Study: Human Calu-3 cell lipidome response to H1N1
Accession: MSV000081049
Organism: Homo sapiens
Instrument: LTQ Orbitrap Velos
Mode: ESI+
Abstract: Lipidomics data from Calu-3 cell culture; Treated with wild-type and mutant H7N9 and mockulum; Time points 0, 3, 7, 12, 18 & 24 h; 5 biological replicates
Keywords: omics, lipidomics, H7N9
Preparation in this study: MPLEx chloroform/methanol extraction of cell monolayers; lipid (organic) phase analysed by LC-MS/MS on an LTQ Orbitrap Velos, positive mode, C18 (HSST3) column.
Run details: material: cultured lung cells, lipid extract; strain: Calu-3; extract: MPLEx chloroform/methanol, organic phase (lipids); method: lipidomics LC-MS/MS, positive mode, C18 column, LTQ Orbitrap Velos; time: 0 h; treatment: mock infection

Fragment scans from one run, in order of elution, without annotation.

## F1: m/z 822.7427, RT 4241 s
| Product m/z | Relative intensity |
| :-: | :-: |
| 184.0502 | 9 |
| 568.5668 | 3 |
| 586.2948 | 8 |
| 617.6260 | 4 |
| 676.4078 | 6 |
| 698.7024 | 6 |
| 735.7340 | 15 |
| 763.6313 | 100 |
| 765.7600 | 4 |
| 805.1458 | 13 |

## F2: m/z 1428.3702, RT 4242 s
| Product m/z | Relative intensity |
| :-: | :-: |
| 342.0642 | 52 |
| 355.0244 | 94 |
| 356.0644 | 37 |
| 357.0334 | 64 |
| 429.1070 | 100 |
| 430.0876 | 82 |
| 431.1212 | 84 |
| 503.1558 | 82 |
| 504.1760 | 40 |
| 851.5913 | 41 |

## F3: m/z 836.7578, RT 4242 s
| Product m/z | Relative intensity |
| :-: | :-: |
| 95.0843 | 27 |
| 109.0997 | 20 |
| 184.0703 | 17 |
| 537.4790 | 63 |
| 549.4789 | 24 |
| 551.4937 | 21 |
| 563.4939 | 100 |
| 565.5099 | 20 |
| 577.5095 | 52 |
| 591.5250 | 22 |

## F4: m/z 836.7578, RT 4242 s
| Product m/z | Relative intensity |
| :-: | :-: |
| 280.2433 | 20 |
| 578.6893 | 18 |
| 653.6927 | 17 |
| 712.7906 | 18 |
| 724.8236 | 46 |
| 770.7234 | 17 |
| 777.7645 | 100 |
| 802.4348 | 15 |
| 803.5107 | 21 |
| 818.5723 | 40 |

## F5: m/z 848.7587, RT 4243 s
| Product m/z | Relative intensity |
| :-: | :-: |
| 95.0842 | 28 |
| 109.0997 | 20 |
| 121.0993 | 17 |
| 135.1148 | 17 |
| 184.0704 | 46 |
| 313.2691 | 22 |
| 549.4791 | 63 |
| 551.4949 | 46 |
| 575.4947 | 100 |
| 577.5100 | 70 |

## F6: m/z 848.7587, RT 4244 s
| Product m/z | Relative intensity |
| :-: | :-: |
| 523.4656 | 16 |
| 549.5807 | 48 |
| 551.5590 | 53 |
| 575.5651 | 45 |
| 577.6178 | 45 |
| 789.7565 | 34 |
| 790.7010 | 18 |
| 830.7212 | 20 |
| 831.8040 | 14 |
| 848.7578 | 100 |

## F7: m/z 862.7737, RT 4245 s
| Product m/z | Relative intensity |
| :-: | :-: |
| 95.0843 | 21 |
| 109.0997 | 14 |
| 121.0995 | 11 |
| 265.2484 | 15 |
| 549.4794 | 13 |
| 563.4941 | 100 |
| 577.5099 | 52 |
| 589.5094 | 46 |
| 591.5247 | 13 |
| 603.5250 | 20 |

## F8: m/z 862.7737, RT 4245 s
| Product m/z | Relative intensity |
| :-: | :-: |
| 549.6541 | 19 |
| 563.5413 | 100 |
| 577.6923 | 63 |
| 589.5583 | 38 |
| 603.6388 | 27 |
| 738.6643 | 9 |
| 802.5375 | 11 |
| 803.7048 | 20 |
| 844.9609 | 24 |
| 845.9192 | 28 |

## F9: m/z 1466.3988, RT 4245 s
| Product m/z | Relative intensity |
| :-: | :-: |
| 661.7107 | 60 |
| 864.5856 | 100 |
| 865.4885 | 71 |
| 903.4656 | 64 |
| 1117.7887 | 70 |
| 1139.1400 | 68 |
| 1267.7963 | 75 |
| 1279.2544 | 60 |
| 1291.4805 | 70 |
| 1396.3217 | 70 |

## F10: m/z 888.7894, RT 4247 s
| Product m/z | Relative intensity |
| :-: | :-: |
| 95.0843 | 15 |
| 97.0999 | 8 |
| 109.0997 | 9 |
| 121.0995 | 10 |
| 135.1148 | 11 |
| 184.0704 | 27 |
| 265.2485 | 17 |
| 575.4952 | 9 |
| 589.5095 | 100 |
| 603.5250 | 46 |

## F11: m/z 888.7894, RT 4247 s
| Product m/z | Relative intensity |
| :-: | :-: |
| 575.6026 | 12 |
| 589.5736 | 100 |
| 591.6257 | 4 |
| 601.6025 | 5 |
| 603.6164 | 56 |
| 617.6799 | 7 |
| 634.5989 | 5 |
| 852.2651 | 5 |
| 870.6835 | 10 |
| 871.7383 | 25 |

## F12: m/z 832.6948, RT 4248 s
| Product m/z | Relative intensity |
| :-: | :-: |
| 184.0843 | 100 |
| 369.3693 | 20 |
| 440.5382 | 26 |
| 580.3062 | 86 |
| 604.4582 | 24 |
| 687.9257 | 51 |
| 772.1814 | 31 |
| 791.9478 | 26 |
| 805.2100 | 26 |
| 814.8842 | 46 |

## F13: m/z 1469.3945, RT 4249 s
| Product m/z | Relative intensity |
| :-: | :-: |
| 691.7666 | 36 |
| 784.4992 | 26 |
| 877.7173 | 35 |
| 878.6377 | 29 |
| 1391.3214 | 26 |
| 1415.6021 | 29 |
| 1425.8531 | 30 |
| 1451.5702 | 100 |
| 1452.6565 | 22 |
| 1467.8833 | 21 |

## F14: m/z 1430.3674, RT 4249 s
| Product m/z | Relative intensity |
| :-: | :-: |
| 327.9904 | 28 |
| 343.1109 | 41 |
| 355.1081 | 38 |
| 357.1040 | 49 |
| 358.1691 | 35 |
| 429.1911 | 39 |
| 430.0101 | 74 |
| 431.1439 | 100 |
| 432.0992 | 53 |
| 876.4020 | 29 |

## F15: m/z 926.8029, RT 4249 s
| Product m/z | Relative intensity |
| :-: | :-: |
| 93.0687 | 43 |
| 95.0843 | 100 |
| 97.0999 | 32 |
| 107.0841 | 30 |
| 109.0997 | 67 |
| 121.0995 | 70 |
| 123.1152 | 29 |
| 135.1149 | 47 |
| 149.1303 | 23 |
| 628.5291 | 25 |

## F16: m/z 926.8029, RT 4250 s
| Product m/z | Relative intensity |
| :-: | :-: |
| 577.6735 | 7 |
| 578.6118 | 14 |
| 603.5949 | 7 |
| 604.5969 | 12 |
| 627.6219 | 18 |
| 628.6030 | 34 |
| 654.6754 | 10 |
| 892.8542 | 8 |
| 910.1897 | 9 |
| 910.8563 | 100 |

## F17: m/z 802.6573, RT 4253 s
| Product m/z | Relative intensity |
| :-: | :-: |
| 184.0452 | 100 |
| 546.6487 | 5 |
| 550.4920 | 7 |
| 731.9153 | 5 |
| 742.8464 | 11 |
| 745.1458 | 5 |
| 759.7727 | 15 |
| 770.1226 | 6 |
| 784.0895 | 22 |
| 784.8812 | 10 |

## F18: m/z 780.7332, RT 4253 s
| Product m/z | Relative intensity |
| :-: | :-: |
| 581.4565 | 26 |
| 678.4550 | 25 |
| 681.5356 | 19 |
| 688.7258 | 39 |
| 721.5825 | 100 |
| 737.5118 | 64 |
| 762.6941 | 93 |
| 763.4735 | 54 |
| 774.3239 | 25 |
| 779.1649 | 39 |

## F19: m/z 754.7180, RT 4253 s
| Product m/z | Relative intensity |
| :-: | :-: |
| 95.0844 | 26 |
| 109.0998 | 20 |
| 146.9792 | 34 |
| 184.0703 | 21 |
| 363.2841 | 54 |
| 391.3164 | 19 |
| 399.9883 | 22 |
| 400.9908 | 100 |
| 495.4329 | 23 |
| 509.4482 | 26 |

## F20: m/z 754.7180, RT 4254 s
| Product m/z | Relative intensity |
| :-: | :-: |
| 340.0960 | 22 |
| 392.3511 | 21 |
| 669.7643 | 39 |
| 684.9552 | 24 |
| 695.5598 | 50 |
| 697.0394 | 63 |
| 719.9031 | 26 |
| 736.3469 | 81 |
| 736.9597 | 56 |
| 737.7380 | 100 |

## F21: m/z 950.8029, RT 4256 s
| Product m/z | Relative intensity |
| :-: | :-: |
| 311.1889 | 8 |
| 605.5808 | 100 |
| 649.5376 | 12 |
| 651.5832 | 8 |
| 677.6487 | 5 |
| 891.7535 | 4 |
| 915.8007 | 3 |
| 933.7997 | 30 |

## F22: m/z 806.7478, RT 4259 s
| Product m/z | Relative intensity |
| :-: | :-: |
| 184.2003 | 65 |
| 461.6621 | 31 |
| 596.3344 | 29 |
| 660.6886 | 50 |
| 694.5518 | 28 |
| 706.6274 | 32 |
| 747.4424 | 100 |
| 748.8494 | 54 |
| 775.1204 | 31 |
| 788.2904 | 48 |

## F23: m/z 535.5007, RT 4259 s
| Product m/z | Relative intensity |
| :-: | :-: |
| 95.0844 | 42 |
| 97.0999 | 100 |
| 109.0998 | 28 |
| 111.1153 | 52 |
| 121.0994 | 27 |
| 123.1152 | 21 |
| 135.1151 | 20 |
| 137.1306 | 13 |
| 237.2169 | 11 |
| 535.5042 | 51 |

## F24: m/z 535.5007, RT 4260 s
| Product m/z | Relative intensity |
| :-: | :-: |
| 155.1954 | 11 |
| 167.0937 | 12 |
| 225.2562 | 13 |
| 281.2061 | 28 |
| 461.3372 | 12 |
| 475.3680 | 50 |
| 477.1987 | 17 |
| 479.1571 | 11 |
| 517.4888 | 100 |
| 518.4047 | 18 |

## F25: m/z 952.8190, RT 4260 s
| Product m/z | Relative intensity |
| :-: | :-: |
| 95.0843 | 56 |
| 109.0997 | 35 |
| 121.0994 | 41 |
| 133.0993 | 23 |
| 135.1149 | 35 |
| 265.2487 | 36 |
| 306.0031 | 25 |
| 339.2846 | 30 |
| 603.5256 | 83 |
| 653.5399 | 100 |

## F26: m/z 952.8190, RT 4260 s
| Product m/z | Relative intensity |
| :-: | :-: |
| 315.2937 | 5 |
| 574.5815 | 6 |
| 603.5988 | 28 |
| 605.6695 | 8 |
| 631.6398 | 9 |
| 651.6104 | 5 |
| 653.6378 | 45 |
| 679.5714 | 5 |
| 935.8411 | 100 |
| 936.6643 | 5 |

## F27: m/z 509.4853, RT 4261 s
| Product m/z | Relative intensity |
| :-: | :-: |
| 95.0843 | 39 |
| 97.0999 | 16 |
| 109.0998 | 27 |
| 123.1148 | 15 |
| 211.2021 | 15 |
| 273.9723 | 24 |
| 348.8698 | 15 |
| 366.8795 | 25 |
| 450.9720 | 100 |
| 509.4918 | 42 |

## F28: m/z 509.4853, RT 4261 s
| Product m/z | Relative intensity |
| :-: | :-: |
| 141.1341 | 6 |
| 155.0615 | 8 |
| 263.2957 | 7 |
| 281.3199 | 23 |
| 449.2764 | 14 |
| 450.3586 | 7 |
| 451.0770 | 44 |
| 491.1064 | 58 |
| 492.0651 | 8 |
| 509.4890 | 100 |

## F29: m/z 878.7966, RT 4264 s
| Product m/z | Relative intensity |
| :-: | :-: |
| 95.0843 | 25 |
| 109.0996 | 16 |
| 184.0704 | 50 |
| 265.2484 | 17 |
| 266.2519 | 14 |
| 577.5096 | 29 |
| 578.5137 | 92 |
| 579.5162 | 100 |
| 604.5291 | 38 |
| 605.5311 | 49 |

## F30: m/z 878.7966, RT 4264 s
| Product m/z | Relative intensity |
| :-: | :-: |
| 550.6227 | 3 |
| 577.6158 | 30 |
| 578.6006 | 93 |
| 579.5826 | 100 |
| 603.6256 | 8 |
| 604.6121 | 35 |
| 605.5774 | 42 |
| 606.5839 | 3 |
| 819.6924 | 52 |
| 861.7997 | 33 |

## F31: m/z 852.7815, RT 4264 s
| Product m/z | Relative intensity |
| :-: | :-: |
| 95.0843 | 22 |
| 146.9797 | 17 |
| 184.0705 | 52 |
| 551.4941 | 22 |
| 552.4980 | 54 |
| 553.5013 | 52 |
| 577.5102 | 23 |
| 578.5139 | 87 |
| 579.5167 | 100 |
| 793.5962 | 26 |

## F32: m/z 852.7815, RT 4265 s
| Product m/z | Relative intensity |
| :-: | :-: |
| 550.5372 | 4 |
| 551.5568 | 22 |
| 552.5674 | 58 |
| 553.5338 | 57 |
| 577.6064 | 23 |
| 578.5728 | 80 |
| 579.5637 | 100 |
| 607.6149 | 6 |
| 793.6449 | 41 |
| 835.7380 | 20 |

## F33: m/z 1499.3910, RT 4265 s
| Product m/z | Relative intensity |
| :-: | :-: |
| 326.9272 | 29 |
| 355.0802 | 84 |
| 356.0038 | 61 |
| 429.0755 | 91 |
| 430.0742 | 100 |
| 503.0958 | 38 |
| 504.1212 | 88 |
| 1325.0884 | 32 |
| 1375.4697 | 65 |
| 1481.5065 | 30 |

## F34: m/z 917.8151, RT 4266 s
| Product m/z | Relative intensity |
| :-: | :-: |
| 141.0727 | 26 |
| 184.0705 | 100 |
| 209.2578 | 28 |
| 286.9308 | 25 |
| 304.6839 | 25 |
| 309.2730 | 34 |
| 491.0171 | 25 |
| 596.5556 | 26 |
| 615.2615 | 24 |
| 765.5027 | 31 |

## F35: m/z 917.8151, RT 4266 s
| Product m/z | Relative intensity |
| :-: | :-: |
| 605.5603 | 35 |
| 617.7227 | 29 |
| 633.5569 | 44 |
| 634.7173 | 94 |
| 661.8668 | 70 |
| 831.3926 | 31 |
| 859.0100 | 39 |
| 875.5846 | 29 |
| 899.4352 | 58 |
| 900.2490 | 100 |

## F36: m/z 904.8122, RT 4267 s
| Product m/z | Relative intensity |
| :-: | :-: |
| 95.0843 | 17 |
| 109.0997 | 13 |
| 121.0995 | 11 |
| 135.1149 | 10 |
| 184.0705 | 26 |
| 265.2488 | 18 |
| 266.2521 | 15 |
| 603.5253 | 21 |
| 604.5293 | 87 |
| 605.5320 | 100 |

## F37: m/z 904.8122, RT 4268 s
| Product m/z | Relative intensity |
| :-: | :-: |
| 576.5944 | 2 |
| 577.5644 | 3 |
| 603.6110 | 28 |
| 604.6018 | 92 |
| 605.5912 | 100 |
| 606.3298 | 4 |
| 633.6351 | 2 |
| 845.7322 | 4 |
| 886.7720 | 2 |
| 887.8640 | 35 |

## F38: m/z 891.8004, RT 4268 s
| Product m/z | Relative intensity |
| :-: | :-: |
| 461.3708 | 29 |
| 521.6039 | 30 |
| 564.2937 | 33 |
| 609.6039 | 36 |
| 649.5887 | 39 |
| 709.7629 | 100 |
| 717.5457 | 30 |
| 749.7533 | 68 |
| 803.7622 | 52 |
| 873.9420 | 46 |

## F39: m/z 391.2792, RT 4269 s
| Product m/z | Relative intensity |
| :-: | :-: |
| 115.8720 | 21 |
| 149.0967 | 50 |
| 209.0256 | 41 |
| 277.2480 | 40 |
| 331.1579 | 72 |
| 350.4070 | 26 |
| 355.0854 | 40 |
| 359.1882 | 19 |
| 373.2056 | 100 |
| 374.2429 | 68 |

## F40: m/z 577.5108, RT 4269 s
| Product m/z | Relative intensity |
| :-: | :-: |
| 93.0687 | 15 |
| 95.0844 | 100 |
| 97.1000 | 41 |
| 107.0842 | 14 |
| 109.0998 | 66 |
| 111.1154 | 14 |
| 121.0995 | 35 |
| 123.1152 | 27 |
| 135.1149 | 35 |
| 149.1303 | 14 |

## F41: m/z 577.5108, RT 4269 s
| Product m/z | Relative intensity |
| :-: | :-: |
| 123.1422 | 5 |
| 135.0521 | 8 |
| 149.0544 | 7 |
| 151.0659 | 5 |
| 239.1560 | 44 |
| 247.2010 | 23 |
| 265.2107 | 100 |
| 313.2308 | 20 |
| 321.2596 | 23 |
| 503.5885 | 16 |

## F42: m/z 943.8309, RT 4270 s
| Product m/z | Relative intensity |
| :-: | :-: |
| 659.8145 | 16 |
| 660.7062 | 24 |
| 661.6116 | 72 |
| 687.3976 | 15 |
| 882.8856 | 18 |
| 883.8197 | 31 |
| 924.9012 | 28 |
| 925.6761 | 100 |
| 926.7136 | 88 |
| 934.6141 | 12 |

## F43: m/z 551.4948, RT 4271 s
| Product m/z | Relative intensity |
| :-: | :-: |
| 95.0843 | 46 |
| 97.0999 | 15 |
| 109.0997 | 34 |
| 111.1153 | 5 |
| 123.1151 | 18 |
| 125.1306 | 4 |
| 137.1305 | 9 |
| 221.2231 | 4 |
| 239.2331 | 23 |
| 551.4943 | 100 |

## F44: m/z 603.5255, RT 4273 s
| Product m/z | Relative intensity |
| :-: | :-: |
| 95.0843 | 100 |
| 97.1000 | 54 |
| 109.0998 | 71 |
| 111.1154 | 25 |
| 121.0995 | 72 |
| 123.1152 | 26 |
| 135.1149 | 69 |
| 149.1303 | 33 |
| 265.2488 | 41 |
| 603.5255 | 65 |

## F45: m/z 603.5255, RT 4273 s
| Product m/z | Relative intensity |
| :-: | :-: |
| 135.0773 | 3 |
| 149.1383 | 4 |
| 165.1535 | 2 |
| 247.2224 | 14 |
| 265.2478 | 54 |
| 266.1913 | 3 |
| 321.2833 | 11 |
| 339.3872 | 12 |
| 529.5559 | 9 |
| 603.5215 | 100 |

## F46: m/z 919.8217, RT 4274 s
| Product m/z | Relative intensity |
| :-: | :-: |
| 577.8019 | 57 |
| 639.3140 | 41 |
| 651.5891 | 24 |
| 737.7589 | 45 |
| 843.8777 | 36 |
| 859.7937 | 39 |
| 861.8617 | 68 |
| 884.0521 | 41 |
| 902.1594 | 100 |
| 902.8500 | 54 |

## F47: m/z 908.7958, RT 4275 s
| Product m/z | Relative intensity |
| :-: | :-: |
| 184.0704 | 100 |
| 185.0737 | 7 |
| 265.2496 | 3 |
| 603.5240 | 11 |
| 604.5298 | 29 |
| 625.5067 | 13 |
| 626.5109 | 28 |

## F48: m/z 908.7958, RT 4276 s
| Product m/z | Relative intensity |
| :-: | :-: |
| 597.6798 | 4 |
| 603.6153 | 11 |
| 604.6499 | 7 |
| 623.6353 | 5 |
| 624.9149 | 6 |
| 625.6143 | 100 |
| 626.5984 | 73 |
| 627.5609 | 10 |
| 651.6892 | 6 |
| 652.7606 | 5 |

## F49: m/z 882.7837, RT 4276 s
| Product m/z | Relative intensity |
| :-: | :-: |
| 578.5814 | 3 |
| 597.6263 | 3 |
| 598.6531 | 3 |
| 599.5513 | 24 |
| 600.6157 | 34 |
| 601.5776 | 4 |
| 625.5746 | 16 |
| 626.4997 | 17 |
| 627.5204 | 3 |
| 882.7957 | 100 |

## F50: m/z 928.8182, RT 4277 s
| Product m/z | Relative intensity |
| :-: | :-: |
| 95.0843 | 35 |
| 109.0997 | 26 |
| 121.0994 | 20 |
| 265.2487 | 21 |
| 601.5105 | 19 |
| 602.5140 | 35 |
| 604.5293 | 38 |
| 629.5407 | 46 |
| 630.5445 | 100 |
| 632.5600 | 32 |

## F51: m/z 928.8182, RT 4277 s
| Product m/z | Relative intensity |
| :-: | :-: |
| 548.3917 | 26 |
| 602.6279 | 72 |
| 604.7639 | 29 |
| 629.6616 | 30 |
| 630.7343 | 100 |
| 657.8433 | 34 |
| 870.8296 | 38 |
| 910.8625 | 50 |
| 912.1381 | 56 |
| 912.9784 | 49 |

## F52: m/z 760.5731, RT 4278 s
| Product m/z | Relative intensity |
| :-: | :-: |
| 183.9856 | 100 |
| 504.3139 | 2 |
| 505.3009 | 3 |
| 741.7661 | 4 |
| 742.7561 | 3 |

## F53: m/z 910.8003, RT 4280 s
| Product m/z | Relative intensity |
| :-: | :-: |
| 564.5861 | 31 |
| 565.6285 | 33 |
| 599.6254 | 15 |
| 626.6556 | 74 |
| 627.6395 | 100 |
| 628.5494 | 66 |
| 851.7343 | 36 |
| 852.8038 | 23 |
| 892.9116 | 42 |
| 893.8562 | 81 |

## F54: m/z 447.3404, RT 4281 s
| Product m/z | Relative intensity |
| :-: | :-: |
| 99.0672 | 12 |
| 141.1083 | 66 |
| 149.1310 | 6 |
| 288.3246 | 10 |
| 289.1589 | 100 |
| 307.1232 | 24 |
| 389.1525 | 2 |
| 429.3968 | 15 |
| 430.3175 | 3 |
| 431.2969 | 3 |

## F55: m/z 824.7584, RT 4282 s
| Product m/z | Relative intensity |
| :-: | :-: |
| 398.2783 | 20 |
| 627.6675 | 29 |
| 641.5293 | 32 |
| 764.9446 | 45 |
| 765.7452 | 100 |
| 782.9308 | 14 |
| 789.0658 | 25 |
| 790.0811 | 35 |
| 806.9504 | 63 |
| 807.6506 | 12 |

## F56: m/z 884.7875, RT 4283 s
| Product m/z | Relative intensity |
| :-: | :-: |
| 183.9956 | 57 |
| 600.2469 | 100 |
| 601.4579 | 63 |
| 603.4883 | 36 |
| 614.5243 | 28 |
| 626.5739 | 25 |
| 627.8764 | 48 |
| 628.6894 | 47 |
| 698.2559 | 30 |
| 866.9474 | 26 |

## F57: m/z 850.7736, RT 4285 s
| Product m/z | Relative intensity |
| :-: | :-: |
| 184.0227 | 4 |
| 551.6213 | 8 |
| 667.6492 | 5 |
| 707.0209 | 2 |
| 740.7478 | 3 |
| 766.8307 | 3 |
| 791.6531 | 100 |
| 798.2804 | 2 |
| 822.2776 | 2 |
| 832.7867 | 13 |

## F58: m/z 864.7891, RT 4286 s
| Product m/z | Relative intensity |
| :-: | :-: |
| 95.0842 | 100 |
| 97.0999 | 40 |
| 109.0996 | 64 |
| 121.0993 | 25 |
| 123.1151 | 34 |
| 135.1150 | 19 |
| 566.5144 | 24 |
| 578.5122 | 29 |
| 591.5236 | 22 |
| 592.5281 | 52 |

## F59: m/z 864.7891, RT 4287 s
| Product m/z | Relative intensity |
| :-: | :-: |
| 311.3548 | 24 |
| 509.6550 | 17 |
| 537.6588 | 89 |
| 566.5680 | 25 |
| 578.4761 | 83 |
| 592.5659 | 41 |
| 805.8241 | 21 |
| 806.7395 | 100 |
| 848.0765 | 38 |
| 848.8813 | 17 |

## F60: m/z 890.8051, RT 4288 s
| Product m/z | Relative intensity |
| :-: | :-: |
| 95.0843 | 19 |
| 97.0999 | 12 |
| 109.0996 | 14 |
| 265.2486 | 16 |
| 563.4942 | 11 |
| 577.5099 | 48 |
| 591.5251 | 100 |
| 603.5255 | 23 |
| 605.5411 | 13 |
| 617.5413 | 45 |
